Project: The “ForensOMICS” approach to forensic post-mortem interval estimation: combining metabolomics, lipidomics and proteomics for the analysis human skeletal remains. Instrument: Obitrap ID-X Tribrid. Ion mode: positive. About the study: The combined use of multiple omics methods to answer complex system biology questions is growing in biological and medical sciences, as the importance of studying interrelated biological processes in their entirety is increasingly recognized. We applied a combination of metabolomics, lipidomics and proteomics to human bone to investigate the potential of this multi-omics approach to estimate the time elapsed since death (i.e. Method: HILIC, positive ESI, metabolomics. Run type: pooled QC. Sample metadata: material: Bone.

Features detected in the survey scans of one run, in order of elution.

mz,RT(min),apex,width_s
616.959,3.03,6.9e4,14
239.175,3.03,6.3e4,8
684.429,3.04,1.6e5,5
131.118,3.04,6.3e4,3
381.213,3.04,6.3e4,24
170.092,3.05,3.8e5,5
243.170,3.05,1.7e5,5
116.070,3.05,8.0e4,13
242.113,3.05,6.8e4,6
313.212,3.05,5.4e4,4
156.113,3.06,2.5e5,4
340.259,3.07,3.6e5,5
420.222,3.07,2.4e5,5
252.159,3.07,1.8e5,4
217.154,3.07,1.6e5,3
398.240,3.07,1.2e5,6
301.150,3.07,1.0e5,7
395.192,3.07,8.4e4,5
449.201,3.07,8.3e4,6
269.159,3.07,7.2e4,12
337.186,3.07,7.2e4,5
877.664,3.07,5.7e4,8
713.780,3.07,5.4e4,3
173.459,3.08,3.5e5,4
272.149,3.08,3.4e5,8
254.138,3.08,1.9e5,8
394.206,3.08,1.4e5,4
449.239,3.08,1.2e5,4
201.138,3.08,1.1e5,4
357.212,3.08,1.1e5,7
701.559,3.08,8.1e4,6
298.139,3.08,8.0e4,6
258.144,3.08,7.9e4,5
800.560,3.08,7.6e4,8
359.204,3.08,7.3e4,4
318.227,3.08,5.6e4,3
170.128,3.08,5.3e4,2
355.197,3.09,1.8e5,4
383.241,3.09,1.3e5,3
245.149,3.09,1.2e5,4
324.217,3.09,1.2e5,7
372.224,3.09,1.2e5,6
423.185,3.09,7.2e4,4
524.452,3.09,6.7e4,17
407.192,3.09,6.5e4,12
438.234,3.09,5.1e4,8
300.155,3.10,4.2e5,3
622.364,3.10,3.7e5,3
136.112,3.10,2.5e5,5
427.219,3.10,2.4e5,5
666.390,3.10,2.2e5,5
313.186,3.10,1.9e5,10
133.032,3.10,1.6e5,3
367.198,3.10,1.6e5,9
710.416,3.10,1.5e5,4
313.150,3.10,1.5e5,5
229.191,3.10,1.4e5,3
230.175,3.10,1.2e5,5
335.132,3.10,1.1e5,4
229.118,3.10,9.1e4,8
213.123,3.10,8.4e4,6
310.138,3.10,8.0e4,9
296.123,3.10,7.6e4,5
269.113,3.10,7.3e4,3
322.138,3.10,7.1e4,5
371.240,3.10,6.8e4,3
430.766,3.10,6.4e4,4
371.193,3.10,6.1e4,4
543.339,3.10,6.0e4,5
230.150,3.10,6.0e4,5
480.426,3.10,6.0e4,9
124.075,3.10,5.8e4,7
199.071,3.10,5.5e4,6
332.331,3.10,5.1e4,15
387.224,3.10,5.1e4,5
127.123,3.11,4.2e5,4
270.144,3.11,3.7e5,5
399.224,3.11,2.4e5,4
167.081,3.11,2.2e5,3
140.070,3.11,2.1e5,4
335.169,3.11,2.0e5,5
296.160,3.11,1.9e5,5
309.153,3.11,1.8e5,5
421.206,3.11,1.8e5,4
265.116,3.11,1.8e5,6
112.075,3.11,1.4e5,5
157.097,3.11,1.3e5,5
180.102,3.11,1.3e5,5
274.155,3.11,1.2e5,4
408.252,3.11,1.1e5,6
288.191,3.11,1.1e5,3
328.186,3.11,1.1e5,6
754.442,3.11,1.0e5,4
261.095,3.11,9.7e4,3
771.350,3.11,9.4e4,2
161.107,3.11,9.1e4,6
346.259,3.11,8.8e4,18
268.165,3.11,8.5e4,5
113.071,3.11,8.4e4,7
622.440,3.11,8.3e4,8
484.276,3.11,8.1e4,3
496.421,3.11,8.0e4,15
173.092,3.11,7.6e4,6
339.202,3.11,7.5e4,6
272.160,3.11,6.3e4,6
358.245,3.11,5.9e4,2
367.161,3.11,5.9e4,7
297.242,3.11,5.2e4,27
273.084,3.12,8.1e4,4
355.259,3.13,2.4e5,5
110.060,3.13,1.4e5,5
588.509,3.13,1.2e5,4
171.076,3.13,1.1e5,5
464.373,3.13,6.7e4,6
161.092,3.13,6.3e4,3
153.066,3.14,4.2e5,5
181.058,3.14,4.2e5,3
284.124,3.14,3.7e5,5
224.100,3.14,3.6e5,4
204.134,3.14,2.5e5,3
184.108,3.14,2.4e5,5
401.203,3.14,2.1e5,5
185.092,3.14,2.0e5,5
192.138,3.14,1.6e5,8
529.224,3.14,1.4e5,4
430.265,3.14,1.3e5,6
452.278,3.14,1.1e5,6
100.076,3.14,1.1e5,5
306.106,3.14,1.1e5,4
202.118,3.14,1.0e5,4
350.093,3.14,1.0e5,7
291.106,3.14,8.6e4,4
222.149,3.14,7.6e4,5
329.182,3.14,6.9e4,3
273.153,3.14,6.7e4,11
149.071,3.14,6.6e4,10
111.055,3.14,6.0e4,4
323.233,3.15,3.2e5,4
269.124,3.15,2.1e5,4
258.206,3.15,1.7e5,4
474.290,3.15,1.1e5,6
142.050,3.15,9.8e4,4
287.111,3.15,8.2e4,4
393.312,3.15,7.0e4,3
287.098,3.15,6.7e4,8
125.107,3.16,1.8e5,5
158.081,3.16,1.5e5,7
265.129,3.16,1.5e5,5
144.065,3.16,1.1e5,5
168.065,3.16,9.7e4,5
496.304,3.16,9.6e4,4
383.229,3.16,9.2e4,5
292.211,3.16,8.9e4,5
324.116,3.16,7.1e4,4
347.192,3.16,6.8e4,2
232.079,3.16,6.1e4,2
315.166,3.16,5.9e4,2
327.166,3.16,5.9e4,8
152.070,3.16,5.2e4,6
419.316,3.17,1.8e5,8
385.208,3.17,1.8e5,8
302.232,3.17,1.6e5,4
130.134,3.17,1.6e5,3
201.975,3.17,1.3e5,9
316.284,3.17,1.2e5,13
122.096,3.17,1.1e5,5
240.134,3.17,9.9e4,6
287.171,3.17,7.8e4,8
286.176,3.17,5.4e4,5
302.134,3.18,2.9e5,4
314.171,3.18,2.4e5,5
239.139,3.18,1.0e5,4
178.122,3.18,8.3e4,7
209.092,3.18,7.0e4,5
227.102,3.18,6.5e4,4
270.108,3.18,6.4e4,3
251.185,3.18,6.3e4,43
203.971,3.18,5.2e4,5
128.070,3.19,1.9e5,5
260.185,3.19,1.9e5,3
127.050,3.19,1.4e5,4
149.023,3.19,1.2e5,8
121.966,3.19,1.1e5,7
211.144,3.19,9.5e4,5
288.155,3.19,8.3e4,12
373.140,3.19,7.7e4,4
518.317,3.19,7.0e4,5
231.097,3.19,6.9e4,5
128.143,3.20,3.4e5,4
583.410,3.20,8.7e4,4
651.121,3.20,7.9e4,2
858.601,3.20,7.7e4,3
668.983,3.20,5.5e4,6
612.760,3.20,5.4e4,13
270.217,3.23,9.2e4,4
341.181,3.24,1.6e5,7
410.171,3.24,1.4e5,6
328.150,3.24,8.2e4,4
352.232,3.24,7.8e4,4
229.154,3.25,2.1e5,4
